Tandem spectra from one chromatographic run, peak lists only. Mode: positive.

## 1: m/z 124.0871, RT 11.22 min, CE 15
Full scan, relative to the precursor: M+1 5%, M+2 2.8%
124.0846 (999); 117.1591 (904); 116.0484 (760); 114.9483 (396); 108.8519 (491); 105.8572 (777); 100.8794 (333)

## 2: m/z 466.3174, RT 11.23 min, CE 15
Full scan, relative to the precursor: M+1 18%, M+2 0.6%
466.3151 (999); 464.4092 (259); 453.0569 (296); 451.5424 (259); 448.7141 (444); 443.5118 (296); 397.3447 (444); 395.1642 (259); 394.4747 (407); 387.3288 (284); 385.7515 (247); 379.4110 (333); 379.1693 (444); 367.2030 (222); 359.1465 (234); 346.9007 (234); 341.0729 (234); 315.8339 (210); 303.0096 (345); 261.0103 (395); 254.0008 (370); 251.0973 (358); 200.9293 (345); 194.9595 (234); 172.1408 (333); 158.1568 (296); 135.9513 (296); 104.9919 (481)

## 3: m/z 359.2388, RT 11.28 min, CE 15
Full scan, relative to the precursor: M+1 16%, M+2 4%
359.2410 (999); 313.2021 (58); 258.1567 (94); 250.1145 (52); 222.9534 (80); 214.1110 (66); 185.1179 (50); 170.0873 (63)

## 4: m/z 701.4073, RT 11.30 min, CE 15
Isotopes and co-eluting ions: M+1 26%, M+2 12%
701.4032 (999); 685.7547 (80); 674.6606 (99); 643.5875 (57); 581.5235 (80); 571.7336 (62); 571.4725 (62); 562.3556 (97); 550.3908 (71); 535.9966 (62); 526.4457 (74); 463.8440 (55); 451.9971 (57); 415.9916 (93); 398.9718 (55); 387.9178 (55); 356.0822 (97); 354.0567 (80); 311.0201 (62); 301.9957 (57); 281.0269 (55); 264.2142 (61); 258.9003 (72); 257.7335 (83); 256.2818 (57); 209.0643 (74); 133.0353 (55); 132.8289 (64)

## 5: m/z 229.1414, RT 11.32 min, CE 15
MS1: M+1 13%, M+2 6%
214.1057 (214); 213.1132 (642); 204.9452 (228); 204.0840 (257); 188.1193 (214); 188.0620 (257); 186.1055 (214); 174.1238 (285); 173.0818 (300); 160.2099 (385); 158.0968 (999); 157.8382 (271); 155.0772 (257); 149.0812 (214); 137.0710 (526)

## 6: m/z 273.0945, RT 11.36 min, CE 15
265.2157 (388); 265.1995 (795); 258.1592 (666); 249.0099 (500); 232.1053 (370); 231.1598 (758); 230.9840 (388); 229.1241 (481); 219.0502 (684); 205.0625 (424); 203.1597 (592); 199.8446 (814); 194.8932 (980); 192.1436 (684); 189.1350 (407); 189.1108 (610); 183.0934 (462); 182.9164 (370); 165.9608 (407); 164.1216 (368); 162.1034 (629); 159.2078 (684); 151.0508 (721); 146.8900 (351); 135.8436 (814); 121.0618 (999); 119.8324 (407); 100.0274 (481)

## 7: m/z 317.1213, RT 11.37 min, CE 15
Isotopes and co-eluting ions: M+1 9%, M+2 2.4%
317.1194 (999); 308.9711 (140); 292.0050 (159); 286.9677 (205); 271.1177 (150); 262.1391 (187); 259.0870 (168); 258.1522 (243); 250.0363 (196); 241.8723 (140); 239.0444 (140); 232.2659 (150); 229.1406 (271); 222.0862 (224); 220.2460 (140); 201.0501 (205); 199.1376 (215); 191.1634 (196); 181.8220 (234); 176.0793 (383); 172.1094 (308); 158.0938 (224); 151.1270 (355); 138.0174 (159); 111.1523 (168); 102.9779 (243)

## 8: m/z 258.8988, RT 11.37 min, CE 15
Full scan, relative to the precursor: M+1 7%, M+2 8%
251.1588 (593); 245.1485 (999); 243.0656 (749); 241.1377 (468); 215.1308 (625); 194.0107 (781); 191.1544 (495); 165.1167 (593); 161.1089 (468); 160.0862 (687); 148.0876 (781); 134.0997 (843); 130.0649 (625); 128.0515 (749); 117.0701 (656); 116.0505 (625)

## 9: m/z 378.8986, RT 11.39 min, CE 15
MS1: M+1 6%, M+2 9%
294.1269 (794); 261.1457 (487); 251.1549 (589); 234.1032 (487); 226.9064 (999); 222.9980 (538); 194.9993 (384); 151.0956 (512); 106.9514 (768)

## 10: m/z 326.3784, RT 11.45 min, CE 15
326.3760 (999); 261.0783 (121); 245.1301 (177); 229.1049 (161); 197.1099 (121); 159.1123 (194); 147.0943 (218); 142.0644 (184); 136.9892 (193); 117.0732 (218)

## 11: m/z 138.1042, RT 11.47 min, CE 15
136.0975 (999)

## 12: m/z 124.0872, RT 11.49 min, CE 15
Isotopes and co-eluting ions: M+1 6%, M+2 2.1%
124.0851 (999); 114.1152 (341); 113.0312 (176); 112.9955 (176); 112.8399 (247); 107.0676 (259); 107.0577 (400); 105.1005 (176); 102.8681 (165)

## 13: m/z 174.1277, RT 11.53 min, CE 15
174.1300 (278); 162.1165 (518); 161.0978 (643); 160.0938 (481); 148.0869 (426); 145.0892 (518); 137.0880 (278); 133.0857 (314); 133.0782 (700); 132.0815 (999); 131.0739 (518); 128.0600 (259); 115.0554 (407)

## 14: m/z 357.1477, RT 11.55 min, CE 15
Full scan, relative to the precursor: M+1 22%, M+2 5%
357.1433 (999); 352.4345 (449); 351.0660 (622); 347.7073 (639); 333.3177 (570); 330.6544 (605); 328.2034 (536); 327.1299 (484); 327.0439 (518); 301.1939 (432); 293.8736 (466); 276.1536 (570); 270.1143 (553); 260.1433 (484); 255.1968 (778); 252.8283 (466); 241.0186 (605); 231.0845 (674); 211.0518 (415); 209.9872 (415); 206.9918 (605); 198.8477 (415); 194.9195 (449); 169.0353 (501); 161.0991 (449); 122.9854 (415); 120.9589 (708); 111.1360 (864)

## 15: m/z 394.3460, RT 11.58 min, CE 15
394.3445 (999); 379.1380 (104); 377.2737 (159); 357.1495 (615); 355.1468 (131); 340.2137 (111); 323.2661 (138); 209.1181 (97); 180.0245 (97); 134.0960 (311); 127.0240 (111); 122.9249 (553)

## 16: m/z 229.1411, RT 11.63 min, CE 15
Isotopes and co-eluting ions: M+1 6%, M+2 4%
226.9868 (530); 218.8026 (632); 212.0723 (489); 203.2220 (387); 190.0846 (897); 186.0016 (387); 176.8947 (612); 174.1238 (999); 174.0760 (816); 173.0919 (714); 169.1688 (612); 162.9395 (550); 162.2073 (836); 146.0805 (449); 143.1480 (816); 143.0111 (897); 136.1030 (571); 133.9536 (428); 127.9846 (550); 122.1549 (408); 121.0253 (510); 119.9831 (958); 118.1035 (387); 107.0630 (510); 106.9454 (606); 106.8459 (428); 106.1243 (525); 105.0598 (836)

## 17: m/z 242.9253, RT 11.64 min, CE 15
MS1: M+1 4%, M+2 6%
232.1611 (347); 227.1168 (408); 226.0972 (489); 225.9953 (285); 216.0654 (326); 199.1696 (469); 199.1222 (306); 188.1442 (324); 186.1058 (489); 184.1101 (652); 173.0867 (510); 172.1133 (428); 169.0751 (632); 159.0901 (449); 157.0760 (381); 146.0970 (469); 136.1693 (632); 129.0721 (306); 124.0836 (387); 117.0669 (402); 108.0699 (999); 105.0698 (673)

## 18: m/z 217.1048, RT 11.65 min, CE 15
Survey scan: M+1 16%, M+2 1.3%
217.1059 (999); 188.0904 (333); 187.1231 (264); 186.1057 (182); 179.1322 (172); 175.0985 (218); 168.0052 (241); 160.0870 (241); 156.0788 (195); 149.0834 (207); 135.0901 (227); 135.0672 (287); 128.0637 (331); 107.0735 (264)

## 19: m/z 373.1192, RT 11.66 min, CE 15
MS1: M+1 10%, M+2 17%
343.8559 (677); 314.2010 (338); 283.2628 (725); 275.1751 (999); 270.1218 (338); 268.8661 (258); 264.0373 (290); 166.0823 (370)

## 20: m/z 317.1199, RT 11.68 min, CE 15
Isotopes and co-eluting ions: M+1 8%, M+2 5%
317.1206 (999); 312.2050 (219); 309.8346 (226); 306.1659 (281); 293.0429 (219); 292.1707 (187); 290.1868 (258); 285.9581 (242); 276.1899 (234); 275.1494 (289); 261.9940 (179); 248.3080 (180); 243.7296 (390); 230.8777 (219); 218.0286 (258); 215.7644 (304); 209.7870 (250); 199.1304 (180); 186.9333 (203); 184.8946 (211); 176.0310 (226); 168.1073 (258); 166.8643 (219); 166.1663 (211); 165.1199 (233); 122.0976 (265); 116.9373 (258); 105.1303 (398)

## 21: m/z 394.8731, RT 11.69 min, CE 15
380.1820 (243); 369.1923 (214); 363.7232 (285); 362.1815 (200); 360.3176 (342); 357.1463 (999); 355.1521 (214); 354.7438 (400); 331.1244 (428); 304.0593 (528); 295.2128 (342); 293.1990 (300); 275.2440 (371); 264.1669 (442); 231.1128 (628); 226.2632 (200); 192.1981 (257); 192.0027 (228); 191.8589 (328); 190.8006 (300); 188.0845 (214); 184.9743 (341); 175.8737 (571); 175.2204 (685); 158.1051 (442); 135.1413 (328)

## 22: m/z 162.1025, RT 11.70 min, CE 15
162.1056 (844); 147.0914 (586); 146.0942 (258); 144.1882 (620); 137.1059 (327); 135.0891 (293); 133.9456 (706); 124.0865 (930); 121.0765 (999); 120.0690 (241); 118.0658 (241); 108.0537 (327); 107.0599 (258)

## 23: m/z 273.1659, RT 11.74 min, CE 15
273.1693 (999); 200.1040 (323); 195.0952 (162); 173.0959 (371); 172.0554 (181); 152.0622 (380); 149.1050 (438); 134.0345 (162); 122.0570 (266); 106.0653 (200); 104.0499 (181)

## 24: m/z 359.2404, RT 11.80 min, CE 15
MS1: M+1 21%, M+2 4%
359.2404 (999); 340.3532 (89); 315.1460 (76); 293.1540 (52); 271.0527 (79); 268.2923 (58); 257.7831 (58); 227.0495 (55); 224.0315 (101); 212.1185 (104); 119.0861 (61)

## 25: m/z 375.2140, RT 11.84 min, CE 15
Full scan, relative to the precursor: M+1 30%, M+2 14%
358.8860 (535); 335.1726 (571); 324.2359 (713); 317.7549 (535); 303.1351 (784); 161.0691 (999)

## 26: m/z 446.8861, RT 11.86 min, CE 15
445.3168 (689); 431.2942 (668); 431.2829 (551); 408.1343 (689); 380.8981 (689); 242.9207 (482); 242.0546 (896); 184.9608 (964); 174.9375 (999); 108.0481 (930)

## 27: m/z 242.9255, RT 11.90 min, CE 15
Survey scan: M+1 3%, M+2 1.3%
235.9601 (862); 233.8924 (411); 231.9978 (803); 225.0698 (431); 224.8682 (999); 224.1466 (411); 221.9200 (509); 211.8477 (920); 201.1125 (467); 201.0990 (431); 188.2194 (391); 188.1295 (431); 183.1684 (392); 175.0868 (411); 174.1021 (646); 170.0011 (431); 165.1366 (685); 161.1663 (646); 157.0842 (449); 143.9519 (529); 132.1035 (646); 130.0649 (548); 126.9107 (470); 124.0920 (920); 119.9146 (450); 119.0021 (566); 105.0906 (392); 100.0542 (705)

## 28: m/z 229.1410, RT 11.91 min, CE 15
229.1405 (363); 224.8796 (704); 217.8477 (772); 202.0782 (382); 189.0791 (386); 175.0984 (999); 174.1281 (636); 171.0941 (340); 161.8726 (340); 159.0928 (363); 148.1136 (568); 147.0903 (431); 147.0777 (431); 146.0810 (340); 129.8880 (377); 128.0587 (475); 127.0516 (340); 111.8496 (318)

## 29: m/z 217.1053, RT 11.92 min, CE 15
217.1082 (153); 203.1422 (214); 176.1208 (194); 164.8779 (245); 162.1008 (214); 162.0931 (418); 159.0967 (204); 143.0717 (203); 138.0733 (264); 134.0980 (999); 134.0696 (184); 128.0625 (143); 107.0602 (296)

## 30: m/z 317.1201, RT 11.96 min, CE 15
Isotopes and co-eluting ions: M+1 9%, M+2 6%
317.1178 (999); 292.8697 (426); 292.0872 (344); 282.7900 (360); 277.0165 (360); 270.0390 (442); 237.0573 (704); 234.7909 (590); 222.9476 (328); 210.0670 (311); 203.8436 (326); 201.1453 (459); 190.8733 (327); 179.1560 (459); 178.1625 (311); 176.8176 (327); 167.9604 (901); 166.8859 (311); 158.9617 (311); 158.1983 (459); 153.0348 (639); 151.1238 (459); 150.9901 (491); 114.8935 (475); 113.0437 (311); 111.0363 (405); 109.0759 (426); 101.9811 (393)

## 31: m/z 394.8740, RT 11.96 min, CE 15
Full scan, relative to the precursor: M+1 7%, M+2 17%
393.0345 (956); 375.8737 (326); 357.1472 (999); 350.2931 (326); 348.0144 (326); 339.8143 (326); 336.2586 (478); 322.2442 (586); 303.1104 (304); 302.6863 (326); 300.0632 (326); 265.9300 (391); 243.1009 (369); 241.0101 (348); 193.9838 (825); 164.1142 (608); 134.0935 (326)

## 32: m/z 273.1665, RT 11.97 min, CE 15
273.1690 (192); 236.7636 (85); 202.1600 (367); 201.0542 (90); 187.1242 (192); 179.0776 (113); 173.0482 (129); 158.9754 (96); 156.1123 (999); 156.0968 (226); 150.8740 (181); 149.0594 (99); 124.0859 (186)

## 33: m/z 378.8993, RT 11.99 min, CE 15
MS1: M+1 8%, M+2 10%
307.2230 (588); 227.1533 (353); 184.8909 (999); 177.8697 (274); 158.0970 (372); 142.9462 (448)

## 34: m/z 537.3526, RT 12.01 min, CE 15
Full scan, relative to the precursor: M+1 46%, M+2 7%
505.7944 (527); 495.8910 (430); 495.4919 (541); 485.3201 (541); 480.7152 (999); 480.4008 (458); 471.9968 (569); 467.9291 (416); 431.4153 (486); 401.1636 (749); 380.8286 (444); 342.1295 (458); 333.7928 (430); 322.8639 (874); 322.7990 (527); 317.0546 (541); 313.8891 (527); 307.2980 (721); 298.9663 (527); 281.0511 (652); 277.2560 (402); 238.1396 (458); 200.9892 (486); 194.0812 (402); 129.0282 (444); 109.0375 (805); 107.1169 (541); 102.9601 (555)

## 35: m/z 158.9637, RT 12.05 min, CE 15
157.0850 (656); 145.0754 (999); 143.0585 (872); 136.0187 (562); 134.0717 (531); 132.0630 (468); 127.0540 (562); 122.0703 (593); 112.0864 (624); 109.0758 (811)

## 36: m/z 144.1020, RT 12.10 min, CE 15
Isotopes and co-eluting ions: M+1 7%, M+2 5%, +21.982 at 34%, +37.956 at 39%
144.0982 (713); 131.0712 (250); 126.0877 (303); 103.9553 (999)

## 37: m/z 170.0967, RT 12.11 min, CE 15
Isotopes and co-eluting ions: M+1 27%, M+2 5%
170.0983 (999); 156.0831 (156); 152.0587 (97); 144.0828 (124); 130.0623 (75); 118.0651 (102); 117.0562 (75)

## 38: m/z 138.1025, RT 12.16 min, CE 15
138.1016 (999); 106.0501 (527)

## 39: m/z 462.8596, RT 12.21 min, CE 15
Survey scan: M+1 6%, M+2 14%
416.4171 (360); 407.1194 (360); 398.2476 (320); 313.9109 (380); 306.1194 (779); 291.1907 (280); 249.0546 (380); 227.0293 (420); 174.9416 (999); 123.9410 (480); 122.9224 (779)

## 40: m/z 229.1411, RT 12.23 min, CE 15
218.0521 (553); 212.2399 (531); 211.0582 (617); 208.7978 (595); 206.9140 (999); 197.1071 (404); 189.1326 (935); 188.0364 (468); 184.0865 (421); 174.1261 (744); 171.0899 (723); 162.1007 (786); 160.9952 (425); 157.0732 (383); 153.0589 (765); 150.1901 (574); 150.0987 (574); 150.0510 (531); 150.0027 (574); 148.0883 (510); 144.0803 (978); 136.8457 (850); 133.0503 (487); 131.0754 (680); 130.9662 (446); 122.9543 (404); 109.0754 (489); 101.8741 (595)

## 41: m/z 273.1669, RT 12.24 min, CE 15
273.1681 (999); 269.9563 (301); 265.1686 (510); 234.1257 (209); 233.1159 (301); 225.1037 (222); 218.1523 (222); 212.1450 (432); 189.0863 (249); 187.1085 (196); 182.0974 (249); 174.1309 (419); 174.0920 (654); 157.1050 (196); 151.1251 (484); 149.0827 (272); 149.0783 (146); 148.0857 (209); 145.0758 (196); 144.0805 (288); 136.1003 (208); 130.0654 (262); 128.0611 (340); 108.0836 (288)

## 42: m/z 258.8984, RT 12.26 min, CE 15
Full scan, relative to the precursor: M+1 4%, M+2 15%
232.1399 (781); 218.1143 (819); 210.0558 (856); 202.1310 (999); 188.0829 (521); 176.0804 (856); 174.1021 (968); 163.1277 (744); 148.1123 (596); 137.0822 (633); 135.0935 (819); 135.0786 (596); 130.0673 (670); 109.0793 (596)

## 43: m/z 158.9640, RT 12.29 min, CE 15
147.0925 (472); 143.0723 (236); 138.8397 (560); 130.0658 (221); 125.0662 (339); 121.0767 (999); 100.0754 (230)

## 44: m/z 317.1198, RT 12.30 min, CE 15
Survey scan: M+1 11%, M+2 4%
317.1161 (999); 290.8273 (783); 248.1456 (270); 230.1121 (257); 217.1212 (270); 207.1036 (500); 179.1519 (230); 176.1123 (324); 147.0648 (540); 146.1056 (189); 134.0934 (729)

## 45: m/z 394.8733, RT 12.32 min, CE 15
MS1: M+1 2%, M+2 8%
389.2249 (666); 357.1599 (743); 357.1371 (999); 192.9881 (410); 164.1145 (359); 163.0205 (819)

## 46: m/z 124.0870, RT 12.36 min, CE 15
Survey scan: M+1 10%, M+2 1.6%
124.0867 (999); 115.0180 (392); 103.8594 (294)

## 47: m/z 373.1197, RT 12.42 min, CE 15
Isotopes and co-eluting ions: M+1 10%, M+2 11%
354.8671 (437); 351.2491 (359); 340.0677 (625); 319.0968 (468); 317.2163 (500); 303.7319 (422); 293.1696 (484); 290.1817 (671); 286.1797 (375); 280.7997 (828); 274.7199 (359); 274.1763 (687); 274.0098 (359); 273.2771 (344); 249.7932 (437); 236.1707 (484); 232.1708 (530); 222.0305 (422); 199.2330 (999); 195.8387 (406); 192.1927 (375); 188.1038 (344); 169.2170 (375); 167.8098 (419); 166.9181 (422); 131.9426 (781); 107.8558 (593); 101.9836 (468)

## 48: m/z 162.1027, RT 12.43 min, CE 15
162.1034 (364); 150.0229 (960); 149.9705 (555); 149.0886 (538); 149.0827 (442); 148.1148 (269); 148.0852 (403); 147.0932 (320); 147.0887 (506); 146.0712 (307); 132.0850 (365); 124.0882 (980); 123.0822 (390); 123.0775 (996); 123.0544 (307); 121.0877 (318); 121.0743 (999); 119.0580 (269); 118.0527 (442); 107.0695 (538); 106.0634 (307)

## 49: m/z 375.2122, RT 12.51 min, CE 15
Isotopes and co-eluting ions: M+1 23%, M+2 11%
375.2125 (999); 359.1660 (301); 267.1235 (539); 258.1754 (238); 205.0769 (396); 170.0941 (460); 162.0924 (222); 106.9490 (238)

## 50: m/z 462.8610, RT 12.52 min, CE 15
415.2430 (338); 407.2914 (323); 383.3083 (292); 380.9059 (292); 336.2531 (292); 330.8471 (277); 259.0351 (246); 258.8127 (230); 248.0691 (461); 238.0122 (292); 228.0620 (492); 171.8659 (415); 135.0061 (999)

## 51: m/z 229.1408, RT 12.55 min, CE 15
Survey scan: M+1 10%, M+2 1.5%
217.1963 (397); 215.1676 (409); 203.8031 (340); 199.1005 (999); 193.9107 (295); 189.9548 (397); 187.1252 (477); 184.9985 (261); 180.9332 (307); 175.1302 (261); 174.1223 (294); 173.0886 (443); 167.9184 (715); 163.9731 (420); 159.0609 (329); 156.0697 (386); 153.8658 (261); 152.1691 (897); 151.1023 (284); 150.0789 (670); 145.1759 (250); 143.9172 (307); 142.9352 (454); 137.0966 (363); 132.0760 (386); 118.0587 (397); 111.0080 (318); 107.0738 (386)

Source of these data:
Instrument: Waters SYNAPT G2-S
